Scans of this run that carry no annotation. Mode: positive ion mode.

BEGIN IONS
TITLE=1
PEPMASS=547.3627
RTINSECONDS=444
87.049 29
99.085 22
103.045 37
104.111 29
117.095 35
175.138 26
184.077 100
433.241 25
518.346 30
544.364 17
END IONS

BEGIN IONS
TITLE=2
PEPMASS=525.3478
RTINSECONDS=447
99.084 23
104.112 27
175.138 34
182.954 39
184.078 100
353.309 43
489.315 21
496.337 53
496.837 27
523.331 19
END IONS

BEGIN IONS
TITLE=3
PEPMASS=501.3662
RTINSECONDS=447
87.046 9
99.084 18
115.080 9
462.263 10
467.310 36
467.818 18
498.366 18
499.284 11
499.331 53
499.378 100
END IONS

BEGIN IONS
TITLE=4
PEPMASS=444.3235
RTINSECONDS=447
95.090 37
121.106 25
136.080 24
149.136 27
161.136 30
163.153 42
165.095 100
175.152 23
215.185 27
229.197 23
END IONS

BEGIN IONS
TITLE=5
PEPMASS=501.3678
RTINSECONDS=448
87.050 32
115.080 26
117.094 16
121.106 16
157.125 15
467.309 36
467.815 22
498.351 21
499.273 20
499.372 100
END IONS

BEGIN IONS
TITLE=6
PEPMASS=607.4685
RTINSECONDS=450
131.075 10
165.095 83
166.099 6
293.212 11
337.238 100
338.242 21
569.360 3
605.376 9
605.875 7
END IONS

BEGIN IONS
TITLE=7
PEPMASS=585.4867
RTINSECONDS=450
95.090 9
109.106 12
123.121 10
135.121 9
235.210 10
261.225 24
279.236 100
280.238 22
297.244 25
583.360 12
END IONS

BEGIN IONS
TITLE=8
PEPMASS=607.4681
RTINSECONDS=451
131.076 6
165.095 17
293.212 8
337.238 100
338.241 22
605.369 7
605.871 5
END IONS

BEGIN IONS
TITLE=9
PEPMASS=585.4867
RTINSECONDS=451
95.091 11
123.121 11
235.209 10
253.218 10
261.225 24
279.236 100
280.239 19
297.246 24
567.464 10
583.360 15
END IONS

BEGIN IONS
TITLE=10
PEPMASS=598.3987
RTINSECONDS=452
117.097 41
131.075 39
175.136 28
279.237 45
297.249 18
337.256 34
462.269 41
562.376 100
562.873 36
563.383 27
END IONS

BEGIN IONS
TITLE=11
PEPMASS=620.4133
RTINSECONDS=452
117.096 19
131.076 13
393.971 17
413.979 14
415.977 14
455.990 21
475.996 23
477.991 46
540.008 100
558.016 38
END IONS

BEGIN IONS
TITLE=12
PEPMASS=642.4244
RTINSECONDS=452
87.049 29
117.095 100
131.074 25
165.094 32
175.139 46
351.166 33
369.172 93
606.393 26
606.897 29
613.407 44
END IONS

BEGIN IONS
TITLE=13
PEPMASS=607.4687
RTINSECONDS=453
117.096 21
165.094 47
293.213 11
337.238 100
338.241 25
347.169 15
405.208 12
463.260 13
605.370 32
605.880 16
END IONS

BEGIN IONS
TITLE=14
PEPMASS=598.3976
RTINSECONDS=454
87.049 41
99.085 39
103.043 35
117.096 90
175.135 96
337.256 50
462.271 100
562.870 47
569.379 62
569.880 43
END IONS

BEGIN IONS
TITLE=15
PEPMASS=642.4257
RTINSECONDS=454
99.084 44
103.045 49
117.096 100
131.075 47
175.137 59
369.177 70
469.370 56
613.408 65
613.909 61
623.366 44
END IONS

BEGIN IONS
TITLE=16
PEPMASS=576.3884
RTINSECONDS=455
87.048 93
99.085 54
103.045 51
108.092 47
117.095 100
157.126 67
175.137 72
540.361 53
547.368 67
547.867 63
END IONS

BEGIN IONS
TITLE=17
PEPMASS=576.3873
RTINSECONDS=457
87.050 59
99.084 37
108.090 55
117.095 78
157.127 36
175.135 46
217.198 37
276.068 100
375.205 36
547.365 42
END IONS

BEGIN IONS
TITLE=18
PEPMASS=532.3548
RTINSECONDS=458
87.050 17
117.094 13
131.074 10
175.137 7
176.143 6
496.273 7
496.335 100
496.833 77
497.315 10
497.838 6
END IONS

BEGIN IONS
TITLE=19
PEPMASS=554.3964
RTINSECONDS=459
87.050 96
103.043 62
108.092 49
117.095 95
131.075 54
145.090 100
157.127 80
175.137 71
313.278 50
525.357 96
END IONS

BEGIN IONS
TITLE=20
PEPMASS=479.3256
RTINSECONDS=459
123.121 10
137.063 13
165.096 33
166.099 10
179.074 19
187.041 27
306.287 16
327.200 18
395.260 100
396.262 39
END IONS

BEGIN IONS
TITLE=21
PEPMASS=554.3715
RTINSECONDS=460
99.086 21
133.091 27
145.090 75
313.207 23
313.278 94
389.218 23
447.255 26
493.240 22
525.352 100
525.853 46
END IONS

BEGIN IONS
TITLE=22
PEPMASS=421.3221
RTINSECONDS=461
107.091 10
119.093 14
121.109 6
133.107 7
137.099 6
145.104 5
147.123 7
165.095 100
166.099 9
205.127 24
END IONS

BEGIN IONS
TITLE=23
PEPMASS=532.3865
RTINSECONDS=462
87.048 10
99.085 9
108.089 6
115.079 6
118.098 6
496.335 21
496.833 7
529.341 11
530.355 6
532.391 100
END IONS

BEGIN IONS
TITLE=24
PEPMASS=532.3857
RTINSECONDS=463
87.049 15
99.086 11
117.099 7
137.113 8
157.125 8
175.135 6
496.333 18
496.830 6
529.355 9
532.389 100
END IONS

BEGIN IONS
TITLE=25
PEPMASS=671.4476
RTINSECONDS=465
117.096 5
175.138 5
348.291 100
349.295 15
END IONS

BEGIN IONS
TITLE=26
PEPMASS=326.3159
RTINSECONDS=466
83.091 24
93.075 20
95.091 43
97.107 23
107.091 24
109.106 26
121.105 30
135.121 35
308.297 100
309.283 67
END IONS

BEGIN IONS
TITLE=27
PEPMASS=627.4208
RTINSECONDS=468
87.049 46
99.085 35
117.095 100
157.129 41
163.098 36
175.137 71
419.232 45
598.403 47
598.903 57
624.035 82
END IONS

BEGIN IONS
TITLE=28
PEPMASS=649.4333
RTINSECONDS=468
87.051 52
103.045 65
117.096 100
157.126 71
165.092 64
175.136 69
233.181 54
313.200 60
471.384 100
647.441 81
END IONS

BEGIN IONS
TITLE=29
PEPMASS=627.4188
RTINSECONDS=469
79.072 37
87.049 65
99.086 48
117.097 100
157.127 48
175.136 63
361.184 76
477.270 67
598.397 70
624.037 80
END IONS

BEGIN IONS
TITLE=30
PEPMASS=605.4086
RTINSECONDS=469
87.049 14
108.090 19
115.081 11
117.095 19
157.127 12
165.095 100
166.097 12
175.139 11
431.390 12
576.388 12
END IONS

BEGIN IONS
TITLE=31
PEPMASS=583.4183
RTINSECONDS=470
87.050 65
99.085 36
103.044 41
108.091 100
117.096 75
145.090 55
157.127 85
175.137 66
339.292 67
547.368 35
END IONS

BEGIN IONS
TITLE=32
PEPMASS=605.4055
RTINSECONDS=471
103.044 23
117.095 36
165.095 100
175.137 27
375.197 20
433.243 14
549.323 12
576.385 26
576.893 12
603.330 13
END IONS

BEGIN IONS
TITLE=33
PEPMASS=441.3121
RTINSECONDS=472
123.086 6
133.104 5
149.100 7
149.136 9
151.080 100
152.082 10
161.135 8
177.096 10
191.112 36
205.128 17
END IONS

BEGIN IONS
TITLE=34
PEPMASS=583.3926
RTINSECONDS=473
87.049 18
115.079 27
117.095 61
145.091 68
157.125 34
175.136 37
339.290 92
340.292 28
554.378 100
554.873 60
END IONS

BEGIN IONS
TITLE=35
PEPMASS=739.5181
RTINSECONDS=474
86.102 56
116.075 42
120.085 49
233.169 22
263.143 97
346.278 18
459.360 100
460.364 31
737.485 27
737.985 23
END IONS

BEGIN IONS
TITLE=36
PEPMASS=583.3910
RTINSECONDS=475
117.095 51
121.108 26
145.090 47
175.137 28
447.257 40
447.294 29
505.297 38
554.373 100
554.871 59
555.368 26
END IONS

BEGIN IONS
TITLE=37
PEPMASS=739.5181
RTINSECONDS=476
86.101 40
116.076 33
120.086 34
233.169 16
263.142 64
264.146 14
459.361 62
460.363 20
737.488 100
737.989 79
END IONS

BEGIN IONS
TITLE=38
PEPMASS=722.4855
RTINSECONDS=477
99.085 39
108.090 27
115.081 22
117.095 100
137.113 31
157.107 31
157.126 23
175.137 48
313.204 27
693.459 22
END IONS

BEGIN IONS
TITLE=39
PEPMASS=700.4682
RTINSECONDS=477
87.050 32
108.091 34
115.081 30
117.096 100
157.128 31
175.138 93
186.130 29
233.179 47
671.451 30
681.401 36
END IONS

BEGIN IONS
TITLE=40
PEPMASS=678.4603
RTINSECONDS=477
87.050 34
99.085 34
108.091 61
117.096 100
133.090 24
157.124 23
175.138 62
233.175 40
347.176 30
649.932 24
END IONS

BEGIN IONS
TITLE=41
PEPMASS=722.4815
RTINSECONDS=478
99.085 32
103.044 31
117.095 100
133.091 35
157.107 30
175.136 83
233.179 57
377.180 30
551.301 24
667.387 28
END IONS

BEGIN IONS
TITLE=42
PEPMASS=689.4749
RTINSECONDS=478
103.043 53
117.096 88
175.138 81
391.195 75
449.240 77
507.277 78
565.324 64
681.409 100
686.428 100
686.935 53
END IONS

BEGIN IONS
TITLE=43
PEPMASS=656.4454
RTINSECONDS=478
87.049 32
99.085 29
103.044 40
108.090 83
117.095 100
131.077 22
157.126 34
175.138 58
233.178 50
627.419 24
END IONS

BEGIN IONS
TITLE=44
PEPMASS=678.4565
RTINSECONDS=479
87.050 23
103.043 17
108.091 30
115.081 23
117.096 100
157.128 27
175.137 52
233.179 17
347.172 17
637.374 19
END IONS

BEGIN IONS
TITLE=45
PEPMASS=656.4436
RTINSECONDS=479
87.050 65
99.087 29
108.090 100
117.096 91
137.112 40
157.126 66
175.136 71
233.178 38
627.415 48
627.924 41
END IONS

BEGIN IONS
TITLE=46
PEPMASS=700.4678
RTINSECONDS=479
87.049 49
103.043 36
115.080 49
117.095 100
157.124 29
175.138 67
233.177 48
671.955 41
681.399 31
697.428 31
END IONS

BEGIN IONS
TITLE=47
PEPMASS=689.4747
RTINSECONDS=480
117.096 100
175.138 41
233.179 32
391.199 33
565.319 34
623.360 44
681.404 49
686.425 78
686.929 52
687.426 32
END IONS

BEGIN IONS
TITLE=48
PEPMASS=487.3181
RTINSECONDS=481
95.089 8
109.106 10
123.122 8
135.121 7
181.089 8
197.085 100
198.089 11
219.106 13
231.105 9
237.116 8
END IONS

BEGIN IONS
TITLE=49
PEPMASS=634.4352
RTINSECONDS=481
87.049 68
99.086 46
108.091 86
117.095 100
157.127 38
175.139 97
233.177 45
337.237 40
605.405 45
631.455 40
END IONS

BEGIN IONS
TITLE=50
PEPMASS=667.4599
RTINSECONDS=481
103.044 48
117.096 85
175.138 77
347.173 55
405.216 60
463.255 52
579.338 60
664.412 100
665.418 65
665.498 78
END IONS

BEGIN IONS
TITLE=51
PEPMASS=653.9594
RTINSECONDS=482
117.095 100
157.126 47
175.137 61
233.179 56
361.186 46
419.230 46
593.353 44
627.422 64
627.924 40
650.443 69
END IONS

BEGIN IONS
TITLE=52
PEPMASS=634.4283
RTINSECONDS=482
87.050 50
99.086 43
108.091 59
117.095 100
157.126 44
175.137 84
317.159 25
433.244 32
605.408 38
631.453 36
END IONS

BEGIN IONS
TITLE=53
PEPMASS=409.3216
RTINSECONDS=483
109.105 5
133.105 5
135.124 7
147.122 10
151.080 100
152.083 13
177.088 5
191.110 32
203.183 7
205.124 9
END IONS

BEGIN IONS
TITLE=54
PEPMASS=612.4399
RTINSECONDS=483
87.049 85
99.086 46
103.044 49
108.092 51
117.095 100
157.128 58
175.138 67
279.236 41
609.331 73
610.345 66
END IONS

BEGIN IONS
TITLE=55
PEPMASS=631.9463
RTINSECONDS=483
87.049 49
99.084 42
108.091 38
117.096 100
175.138 52
353.232 43
375.201 52
605.410 72
605.911 45
628.424 62
END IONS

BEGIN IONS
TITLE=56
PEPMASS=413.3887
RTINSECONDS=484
121.106 4
149.101 100
150.104 21
151.079 21
175.115 8
189.131 45
190.135 7
191.111 6
203.147 4
205.128 8
END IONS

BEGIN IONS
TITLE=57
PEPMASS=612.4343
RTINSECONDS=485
87.049 73
99.085 66
108.090 59
115.080 41
117.096 100
157.126 76
175.139 42
279.237 62
583.398 63
609.338 66
END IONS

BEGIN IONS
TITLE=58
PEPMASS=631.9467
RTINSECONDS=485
117.096 49
133.091 30
175.139 45
353.232 55
605.906 34
607.366 32
628.424 100
628.927 35
629.439 48
630.425 28
END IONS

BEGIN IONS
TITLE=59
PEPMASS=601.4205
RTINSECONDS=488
117.057 21
117.096 25
140.073 63
319.199 30
337.208 100
389.217 25
447.257 17
505.303 23
563.342 26
599.427 23
END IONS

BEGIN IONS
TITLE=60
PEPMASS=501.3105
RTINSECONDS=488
499.341 100
END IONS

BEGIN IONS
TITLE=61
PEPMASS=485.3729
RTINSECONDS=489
114.060 4
321.281 10
399.328 6
470.364 5
482.265 10
482.363 8
483.266 5
483.306 5
483.381 100
END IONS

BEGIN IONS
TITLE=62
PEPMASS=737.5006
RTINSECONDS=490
117.096 89
175.139 36
594.427 37
640.429 100
641.429 39
667.393 30
693.459 61
719.472 32
725.430 30
735.493 37
END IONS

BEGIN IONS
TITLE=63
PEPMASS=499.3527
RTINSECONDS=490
441.217 28
442.236 7
462.263 7
481.331 7
496.327 7
497.282 100
497.355 48
END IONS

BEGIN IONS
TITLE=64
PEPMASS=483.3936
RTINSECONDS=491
321.280 6
331.266 8
397.305 4
399.329 16
463.363 4
466.378 4
480.316 7
480.359 8
481.264 28
481.367 100
END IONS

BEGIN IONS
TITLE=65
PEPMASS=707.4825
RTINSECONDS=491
87.048 44
99.085 47
108.091 71
115.079 36
117.096 100
131.076 33
137.112 33
157.126 47
175.137 87
233.177 66
END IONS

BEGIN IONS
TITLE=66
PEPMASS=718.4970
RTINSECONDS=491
86.103 63
103.044 37
117.096 83
158.079 32
175.138 46
263.143 37
308.297 100
309.303 33
623.367 48
715.457 37
END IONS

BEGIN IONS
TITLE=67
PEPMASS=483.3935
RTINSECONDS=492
187.038 5
321.283 7
331.264 8
399.327 12
453.371 8
465.366 11
480.321 15
481.261 12
481.282 13
481.367 100
END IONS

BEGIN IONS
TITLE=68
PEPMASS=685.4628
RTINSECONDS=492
87.049 38
99.085 47
108.092 59
115.080 33
117.096 100
157.127 55
175.136 91
233.178 46
477.270 43
656.446 58
END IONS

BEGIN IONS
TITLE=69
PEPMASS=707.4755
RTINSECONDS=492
99.087 41
108.091 29
117.096 100
157.124 33
175.137 80
186.129 21
389.251 33
579.334 21
695.418 29
705.503 25
END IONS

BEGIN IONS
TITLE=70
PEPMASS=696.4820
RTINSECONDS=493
99.086 50
103.044 66
117.096 100
347.171 32
405.213 53
521.297 50
579.328 32
637.368 40
693.437 68
694.436 32
END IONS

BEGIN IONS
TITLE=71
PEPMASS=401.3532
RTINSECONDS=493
95.091 10
97.070 66
109.070 100
123.085 14
135.121 10
147.122 10
149.138 10
177.131 10
299.241 18
383.334 34
END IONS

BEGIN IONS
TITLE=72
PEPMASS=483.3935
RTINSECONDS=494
187.041 13
321.283 8
453.372 24
454.379 7
480.306 4
480.361 3
481.366 100
END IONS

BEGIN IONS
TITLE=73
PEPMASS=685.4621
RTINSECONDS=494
108.090 26
117.097 100
131.076 23
157.127 26
175.137 58
233.180 25
389.251 25
401.343 33
651.387 32
656.444 24
END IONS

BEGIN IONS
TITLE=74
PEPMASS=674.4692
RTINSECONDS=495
99.085 39
103.045 100
117.095 67
175.136 67
361.189 45
419.228 84
477.273 59
535.310 82
593.354 84
671.412 53
END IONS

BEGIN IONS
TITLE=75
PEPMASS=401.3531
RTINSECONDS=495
95.091 10
97.070 65
109.070 100
121.106 9
123.085 18
133.106 9
135.122 8
147.122 8
299.240 14
383.334 23
END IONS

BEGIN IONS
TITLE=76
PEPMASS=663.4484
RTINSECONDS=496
115.082 26
117.096 100
157.109 31
157.127 43
175.137 44
375.201 30
549.327 29
634.441 38
634.927 36
661.460 58
END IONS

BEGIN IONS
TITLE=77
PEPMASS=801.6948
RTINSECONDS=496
109.069 3
117.095 4
175.137 3
299.239 4
383.333 11
401.344 100
402.347 27
403.351 4
END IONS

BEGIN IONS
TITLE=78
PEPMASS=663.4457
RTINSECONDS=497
99.086 30
115.080 36
117.095 100
175.137 48
389.254 30
634.426 31
660.091 35
660.430 72
661.400 36
661.458 67
END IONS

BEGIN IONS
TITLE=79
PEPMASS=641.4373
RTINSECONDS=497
108.092 39
117.096 100
157.125 62
175.138 72
361.226 32
505.303 50
542.261 42
581.382 35
612.415 74
612.923 42
END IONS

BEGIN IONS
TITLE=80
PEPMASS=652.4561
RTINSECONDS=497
99.085 42
103.045 38
117.095 100
175.139 82
375.200 53
433.246 52
434.248 38
549.330 43
649.406 58
650.408 63
END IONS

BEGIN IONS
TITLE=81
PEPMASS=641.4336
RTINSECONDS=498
87.049 45
117.096 100
175.137 51
177.117 46
389.219 54
447.264 52
542.247 42
563.341 44
612.414 100
612.917 93
END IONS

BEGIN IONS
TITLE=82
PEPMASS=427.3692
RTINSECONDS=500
137.100 6
149.100 12
163.115 8
165.095 100
166.098 8
177.096 16
191.111 14
203.112 8
205.126 17
219.143 7
END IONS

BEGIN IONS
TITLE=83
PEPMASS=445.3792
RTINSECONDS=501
149.101 15
163.117 14
165.095 100
166.098 14
177.095 12
191.110 9
203.111 11
205.127 21
231.142 10
427.361 10
END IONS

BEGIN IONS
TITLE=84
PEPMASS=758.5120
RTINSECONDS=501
99.084 34
103.045 24
108.091 53
117.096 100
157.126 36
175.137 81
186.127 30
233.179 30
623.365 23
739.437 27
END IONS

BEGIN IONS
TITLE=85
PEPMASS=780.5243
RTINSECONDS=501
108.091 32
117.095 82
133.092 32
157.107 26
157.130 39
175.137 100
233.179 39
389.254 48
447.295 28
693.996 27
END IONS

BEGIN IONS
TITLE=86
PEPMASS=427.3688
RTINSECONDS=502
149.100 11
151.081 5
163.116 5
165.095 100
166.099 9
177.095 14
191.112 14
203.112 9
205.126 12
219.143 6
END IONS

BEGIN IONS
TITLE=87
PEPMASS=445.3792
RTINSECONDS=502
83.090 9
109.105 7
149.100 12
165.096 100
166.100 10
177.097 12
191.109 8
203.111 10
205.125 29
427.365 16
END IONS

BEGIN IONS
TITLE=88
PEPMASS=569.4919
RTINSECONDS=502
97.106 38
121.106 31
135.122 42
161.136 32
217.198 63
235.209 92
245.229 37
253.221 100
263.241 57
281.251 53
END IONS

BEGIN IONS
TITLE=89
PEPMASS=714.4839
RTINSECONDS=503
87.048 32
103.044 34
108.091 64
117.096 100
137.112 40
157.128 37
175.137 81
233.179 37
389.255 47
685.463 32
END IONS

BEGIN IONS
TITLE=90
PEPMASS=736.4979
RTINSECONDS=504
87.050 24
115.080 26
117.096 92
157.106 30
157.127 35
175.137 100
233.181 58
313.200 26
389.254 30
447.292 45
END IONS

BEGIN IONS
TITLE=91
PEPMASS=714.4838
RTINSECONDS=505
87.049 37
103.044 39
115.080 36
117.096 100
157.123 42
175.137 87
233.180 51
447.297 41
651.393 33
709.434 33
END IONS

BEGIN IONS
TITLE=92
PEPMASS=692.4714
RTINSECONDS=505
87.050 53
103.044 34
108.090 68
117.096 100
157.127 55
175.137 62
233.177 34
433.239 35
447.297 43
491.282 34
END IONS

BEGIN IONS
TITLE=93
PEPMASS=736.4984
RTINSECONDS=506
87.051 30
115.079 41
117.095 100
175.138 81
371.250 30
389.255 32
409.267 42
438.290 34
447.299 45
525.360 31
END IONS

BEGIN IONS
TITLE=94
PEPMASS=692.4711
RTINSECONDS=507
99.086 34
103.043 31
108.091 47
117.096 100
157.126 39
175.138 58
184.079 30
233.181 38
607.368 30
663.959 34
END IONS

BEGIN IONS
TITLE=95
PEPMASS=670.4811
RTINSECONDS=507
87.048 49
99.085 54
108.090 67
115.080 43
117.097 70
137.113 48
157.127 44
175.138 100
233.178 50
667.489 41
END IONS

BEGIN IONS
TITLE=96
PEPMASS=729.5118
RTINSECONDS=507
99.085 20
117.096 46
131.076 21
137.112 21
166.132 14
175.137 40
186.127 13
233.177 16
306.282 100
679.471 14
END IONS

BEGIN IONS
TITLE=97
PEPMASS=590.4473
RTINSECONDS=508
87.048 44
115.080 51
117.096 100
133.090 44
157.126 54
293.214 40
321.247 45
539.303 45
587.045 64
587.387 73
END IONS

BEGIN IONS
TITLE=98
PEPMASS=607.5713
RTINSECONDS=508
135.121 12
149.137 13
189.167 13
203.183 12
205.199 12
243.215 11
257.230 12
285.261 12
369.354 100
370.358 29
END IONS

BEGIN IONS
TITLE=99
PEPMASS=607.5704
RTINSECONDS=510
109.106 12
135.122 14
149.136 16
189.168 14
205.199 12
243.214 15
257.230 18
285.261 16
369.354 100
370.359 32
END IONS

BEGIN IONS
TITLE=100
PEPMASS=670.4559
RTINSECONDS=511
117.095 100
132.107 49
157.108 46
175.139 100
389.218 50
389.255 48
447.295 49
641.438 95
641.940 76
642.443 47
END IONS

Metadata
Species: Mus musculus
Mass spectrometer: impact
Time: day 49 post-infection
Latitude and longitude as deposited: 32.84 N, 117.26 W
Health: healthy
Treatment: uninfected control
Material: feces
Extract: 50% methanol
Infection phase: post
Method: LC-MS C18 positive ESI, maXis Impact
Repository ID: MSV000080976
